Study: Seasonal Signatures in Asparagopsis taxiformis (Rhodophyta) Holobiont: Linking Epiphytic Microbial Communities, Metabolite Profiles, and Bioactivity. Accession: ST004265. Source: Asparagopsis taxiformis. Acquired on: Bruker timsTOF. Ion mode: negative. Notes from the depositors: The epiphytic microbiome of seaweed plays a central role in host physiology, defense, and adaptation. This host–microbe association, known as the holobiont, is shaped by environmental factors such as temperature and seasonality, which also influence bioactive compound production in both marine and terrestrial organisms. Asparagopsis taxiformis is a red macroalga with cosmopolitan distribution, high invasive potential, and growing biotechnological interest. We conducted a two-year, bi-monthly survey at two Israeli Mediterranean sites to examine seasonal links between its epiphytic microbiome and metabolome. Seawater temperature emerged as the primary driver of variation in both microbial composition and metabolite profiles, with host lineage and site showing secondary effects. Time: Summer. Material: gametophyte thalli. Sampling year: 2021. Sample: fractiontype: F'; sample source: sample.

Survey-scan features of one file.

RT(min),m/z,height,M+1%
12.35,436.845,4.4e3,-
12.35,598.780,1.6e3,-
12.37,410.864,1.6e3,-
12.37,404.854,1.4e3,-
12.39,604.782,1.5e3,-
12.39,452.818,1.4e3,-
12.40,470.835,1.4e3,-
12.40,446.841,1.4e3,-
12.42,330.880,3.1e3,-
12.44,370.873,4.8e3,-
12.44,304.901,2.7e3,-
12.44,492.812,1.5e3,-
12.47,224.916,4.9e3,-
12.47,198.937,2.5e3,-
12.47,406.849,1.8e3,-
12.47,220.918,1.4e3,-
12.49,264.909,4.8e3,-
12.49,180.926,1.4e3,-
12.52,340.878,2.0e3,-
12.52,386.847,1.7e3,-
12.52,400.826,1.1e3,-
12.54,158.944,3.3e3,-
12.54,472.820,1.9e3,-
12.54,422.822,1.2e3,-
12.57,388.839,1.9e3,-
12.57,322.868,1.4e3,-
12.59,424.816,1.9e3,-
12.59,420.830,1.7e3,-
12.59,380.849,1.4e3,-
12.59,402.832,1.3e3,-
12.59,440.818,1.2e3,-
12.61,544.772,1.3e3,-
12.63,300.885,2.7e3,-
12.63,362.841,2.0e3,-
12.64,460.815,1.6e3,-
12.64,504.781,1.4e3,-
12.66,322.849,1.4e3,-
12.71,199.170,1.5e3,-
12.75,442.808,1.7e3,-
12.75,115.004,1.7e3,-
12.76,172.958,2.0e3,-
12.76,462.800,1.6e3,-
12.78,384.823,1.9e3,-
12.78,482.798,1.5e3,-
12.80,260.893,3.6e3,-
12.81,133.014,3.1e3,-
12.81,420.825,2.5e3,-
12.90,216.929,2.5e3,-
12.90,300.867,2.1e3,-
12.90,376.860,1.7e3,-
12.90,562.763,1.5e3,-
12.92,340.859,2.4e3,-
12.92,398.843,2.2e3,-
12.92,438.834,1.8e3,-
12.92,238.911,1.5e3,-
12.95,194.947,4.4e3,-
12.95,174.947,3.4e3,-
12.95,220.900,2.7e3,-
12.95,520.782,1.4e3,-
12.97,254.914,1.4e3,-
12.99,318.877,3.3e3,-
13.00,522.775,1.6e3,-
13.04,278.885,2.5e3,-
13.04,298.873,1.5e3,-
13.06,540.783,1.5e3,-
13.06,330.880,1.1e3,-
13.07,158.926,2.4e3,-
13.09,198.918,2.6e3,-
13.09,296.895,1.6e3,-
13.11,143.916,1.7e3,-
13.14,369.835,1.9e3,-
13.16,252.925,2.0e3,-
13.16,440.816,1.2e3,-
13.35,482.796,1.1e3,-
13.43,176.895,1.3e3,-
13.55,458.827,1.3e3,-
13.55,388.839,1.3e3,-
13.57,340.877,1.5e3,-
13.57,272.884,1.4e3,-
13.60,476.838,1.4e3,-
13.62,330.880,2.3e3,-
13.62,304.901,1.8e3,-
13.62,204.971,1.4e3,-
13.62,452.816,1.3e3,-
13.62,346.851,1.3e3,-
13.64,436.844,2.2e3,-
13.68,144.965,3.6e3,-
13.68,299.045,2.9e3,-
13.68,184.969,1.3e3,-
13.70,144.976,4.4e3,-
13.70,339.003,1.7e3,-
13.72,301.052,3.7e3,-
13.72,407.016,2.2e3,-
13.72,512.981,1.5e3,-
13.77,355.151,2.3e3,-
13.79,140.978,3.8e3,-
13.79,310.878,3.1e3,-
13.79,246.943,1.3e3,-
13.81,222.916,1.6e3,-
13.82,204.914,4.1e3,-
13.82,416.842,2.8e3,-
13.82,376.907,1.8e3,-
13.82,390.832,1.4e3,-
13.84,440.861,3.7e3,-
13.84,288.888,1.3e3,-
13.86,162.960,2.9e3,-
13.86,506.832,2.8e3,-
13.86,166.958,2.0e3,-
13.86,310.936,1.4e3,-
13.88,244.875,4.8e3,-
13.88,244.906,3.1e3,-
13.88,350.871,2.9e3,-
13.88,328.882,1.6e3,-
13.89,394.852,1.7e3,-
13.91,352.863,2.7e3,-
13.91,209.155,2.5e3,-
13.91,456.834,1.7e3,-
13.93,350.840,1.7e3,-
13.95,292.192,4.8e3,-
13.95,265.148,4.1e3,-
13.97,260.874,1.2e3,-
13.98,284.868,2.3e3,-
14.00,206.155,2.9e3,-
14.00,171.139,2.7e3,-
14.04,309.174,2.4e3,-
14.05,305.216,3.1e3,-
14.05,180.926,1.9e3,-
14.07,325.185,3.6e3,-
14.09,286.891,2.2e3,-
14.09,271.229,1.4e3,-
14.16,339.201,3.0e3,-
14.21,473.283,5.0e3,-
14.28,443.142,2.1e3,-
14.31,366.166,2.6e3,-
14.31,489.269,1.5e3,-
14.31,116.973,1.4e3,-
14.35,419.152,1.9e3,-
14.35,156.955,1.7e3,-
14.35,429.213,1.6e3,-
14.36,172.843,2.1e3,-
14.36,367.164,1.8e3,-
14.40,299.260,4.1e3,-
14.40,375.294,2.7e3,-
14.41,409.265,3.4e3,-
14.41,687.579,1.5e3,-
14.43,467.287,5.1e3,35
14.43,445.240,4.6e3,-
14.43,453.271,3.7e3,35
14.43,533.352,2.7e3,53
14.43,617.482,2.2e3,-
14.43,641.573,2.1e3,-
14.43,469.239,1.8e3,-
14.43,327.179,1.7e3,-
14.43,174.887,1.6e3,-
14.45,533.406,4.5e3,-
14.45,225.186,3.9e3,-
14.45,429.247,3.6e3,30
14.45,679.549,1.6e3,-
14.47,100.934,3.3e3,-
14.47,444.244,3.1e3,-
14.47,307.196,1.7e3,-
14.47,449.294,1.7e3,-
14.47,343.268,1.5e3,-
14.48,306.200,4.5e3,-
14.48,680.620,2.8e3,-
14.48,467.231,2.8e3,-
14.48,677.549,2.7e3,-
14.48,701.594,2.1e3,63
14.50,718.315,3.8e3,39
14.50,213.186,3.0e3,-
14.50,529.463,1.7e3,-
14.50,618.485,1.1e3,-
14.52,519.391,3.2e3,-
14.52,390.312,3.0e3,-
14.52,716.597,2.3e3,-
14.52,446.242,1.6e3,-
14.52,299.044,1.2e3,-
14.54,545.254,1.7e3,-
14.54,549.247,1.5e3,-
14.54,587.339,1.3e3,-
14.55,510.364,2.4e3,-
14.55,312.292,2.1e3,-
14.55,534.409,2.0e3,-
14.57,511.360,2.5e3,-
14.59,547.251,2.2e3,-
14.59,465.224,1.8e3,-
14.59,678.552,1.5e3,-
14.60,136.892,1.9e3,-
14.60,593.198,1.7e3,-
14.60,221.067,1.7e3,-
14.60,241.218,1.2e3,-
14.60,717.600,1.2e3,-
14.62,240.079,1.5e3,-
14.64,172.958,3.1e3,-
14.64,116.972,1.2e3,-
14.66,239.202,3.6e3,-
14.68,591.201,2.4e3,-
14.68,238.892,1.8e3,-
14.71,134.895,4.5e3,-
14.79,260.874,1.7e3,-
